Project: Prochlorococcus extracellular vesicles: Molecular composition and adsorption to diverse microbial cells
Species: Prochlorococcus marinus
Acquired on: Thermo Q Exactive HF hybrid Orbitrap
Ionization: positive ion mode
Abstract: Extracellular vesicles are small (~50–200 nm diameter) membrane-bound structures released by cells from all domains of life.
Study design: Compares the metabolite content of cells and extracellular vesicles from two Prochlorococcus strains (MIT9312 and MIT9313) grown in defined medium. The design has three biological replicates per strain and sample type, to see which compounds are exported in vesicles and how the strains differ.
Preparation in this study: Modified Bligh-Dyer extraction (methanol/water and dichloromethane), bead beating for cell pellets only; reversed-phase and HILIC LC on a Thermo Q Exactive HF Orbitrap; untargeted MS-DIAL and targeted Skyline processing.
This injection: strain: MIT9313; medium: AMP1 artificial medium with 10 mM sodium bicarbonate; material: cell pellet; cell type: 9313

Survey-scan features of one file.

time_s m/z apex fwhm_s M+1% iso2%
448 104.107 7.8e4 59 - -
448 176.071 7.8e4 58 - -
448 216.124 7.7e4 37 - -
448 134.079 7.1e4 57 - -
448 182.129 7.0e4 268 - -
448 102.075 6.3e4 69 - -
448 183.124 6.0e4 221 - -
449 187.108 3.0e5 38 - -
449 130.097 1.8e5 62 - -
449 144.077 1.7e5 58 - -
449 156.077 1.3e5 291 - -
449 99.067 1.2e5 273 - -
449 395.125 1.2e5 56 - -
449 162.103 1.1e5 57 - -
449 202.013 1.0e5 14 - -
449 142.061 9.4e4 58 - -
449 105.066 8.7e4 66 - -
449 116.071 7.6e4 57 - -
449 232.119 6.8e4 53 - -
449 152.118 6.5e4 65 - -
449 208.021 6.4e4 19 - -
449 146.093 6.1e4 25 - -
449 158.118 5.7e4 13 - -
450 158.093 1.0e5 58 - -
450 167.068 7.3e4 58 - -
450 122.547 7.2e4 47 - -
451 141.051 3.5e5 58 - -
451 225.982 1.8e5 14 - -
451 165.054 9.0e4 12 - -
451 268.079 8.4e4 16 - -
451 277.151 7.1e4 15 - -
451 140.057 5.8e4 24 - -
452 86.097 4.1e5 18 - -
452 217.118 1.4e5 18 - -
452 154.072 7.1e4 56 - -
452 229.141 5.6e4 8 - -
453 173.128 6.8e4 45 - -
453 238.118 5.6e4 7 - -
454 126.103 4.6e5 61 - -
454 219.134 4.3e5 16 - -
